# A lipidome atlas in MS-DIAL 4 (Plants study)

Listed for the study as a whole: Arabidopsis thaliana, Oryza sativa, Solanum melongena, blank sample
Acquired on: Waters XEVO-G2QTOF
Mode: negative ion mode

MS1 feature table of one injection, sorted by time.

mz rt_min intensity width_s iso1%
189.859 0.99 3.8e2 3 -
322.717 0.99 3.5e2 4 -
178.976 1.00 5.9e2 4 -
341.912 1.00 3.5e2 3 -
341.045 1.00 3.4e2 2 -
206.972 1.01 5.4e2 10 -
215.869 1.01 4.2e2 3 -
195.813 1.01 4.0e2 3 -
136.052 1.01 3.3e2 3 -
210.953 1.01 3.1e2 3 -
205.836 1.01 2.8e2 2 -
127.871 1.02 3.9e2 3 -
187.860 1.02 3.2e2 5 -
313.968 1.02 3.1e2 4 -
255.821 1.03 6.9e2 8 -
146.940 1.03 3.4e2 2 -
320.713 1.03 2.8e2 2 -
127.869 1.03 2.7e2 5 -
221.841 1.03 7.1e2 4 -
229.871 1.03 3.3e2 2 -
144.880 1.03 3.2e2 6 -
178.980 1.04 4.5e2 2 -
217.866 1.04 3.7e2 5 -
210.948 1.04 4.1e2 5 -
339.915 1.04 3.4e2 3 -
207.835 1.04 3.2e2 5 -
299.865 1.04 3.1e2 4 -
124.052 1.04 2.8e2 3 -
239.902 1.04 2.5e2 3 -
320.718 1.05 3.9e2 2 -
123.055 1.05 2.8e2 5 -
259.815 1.05 2.7e2 5 -
101.932 1.06 3.7e2 2 -
142.882 1.06 3.1e2 2 -
305.936 1.06 2.5e2 3 -
125.872 1.06 3.1e2 4 -
134.035 1.07 3.1e2 5 -
178.977 1.07 4.8e2 2 -
341.050 1.07 3.0e2 5 -
137.011 1.07 2.4e2 3 -
215.869 1.08 3.5e2 3 -
263.888 1.08 3.6e2 3 -
106.040 1.08 2.7e2 2 -
158.977 1.09 7.0e2 1 -
303.939 1.09 3.8e2 5 -
261.894 1.09 3.2e2 1 -
160.843 1.09 3.2e2 3 -
190.931 1.09 3.2e2 2 -
123.054 1.09 2.5e2 2 -
239.903 1.10 3.0e2 4 -
255.825 1.10 6.1e2 4 -
256.953 1.10 4.5e2 3 -
322.712 1.10 4.2e2 4 -
210.953 1.10 3.6e2 5 -
146.937 1.10 4.9e2 4 -
124.054 1.10 3.1e2 2 -
113.001 1.10 2.5e2 3 -
189.859 1.11 3.0e2 4 -
160.840 1.11 2.8e2 2 -
178.975 1.11 4.6e2 1 -
324.715 1.11 2.9e2 2 -
162.840 1.12 3.9e2 7 -
305.937 1.12 3.1e2 3 -
145.927 1.12 3.0e2 2 -
161.848 1.13 3.1e2 3 -
197.810 1.13 4.1e2 2 -
231.932 1.13 2.6e2 2 -
101.934 1.14 5.5e2 7 -
210.947 1.14 5.2e2 1 -
116.927 1.14 3.1e2 5 -
261.892 1.14 3.1e2 4 -
256.958 1.14 4.4e2 4 -
160.843 1.14 2.5e2 1 -
303.942 1.15 4.1e2 7 -
124.050 1.15 2.7e2 5 -
125.874 1.16 3.4e2 2 -
195.812 1.16 3.3e2 4 -
197.806 1.17 5.8e2 2 -
145.923 1.17 3.1e2 2 -
187.939 1.17 2.7e2 4 -
293.214 1.17 3.8e2 4 -
309.172 1.17 3.4e2 4 -
123.057 1.18 4.4e2 2 -
146.938 1.18 3.4e2 2 -
142.881 1.18 2.6e2 2 -
341.048 1.18 3.0e2 3 -
144.881 1.18 2.8e2 3 -
231.934 1.18 2.7e2 2 -
305.932 1.18 2.4e2 2 -
255.825 1.18 6.8e2 2 -
322.714 1.18 3.1e2 2 -
320.715 1.19 3.6e2 4 -
243.899 1.19 2.9e2 4 -
299.867 1.19 3.2e2 2 -
313.972 1.20 3.6e2 5 -
200.850 1.20 2.4e2 3 -
148.050 1.21 3.9e2 2 -
160.839 1.21 3.0e2 3 -
146.964 1.21 2.8e2 2 -
322.718 1.22 5.6e2 2 -
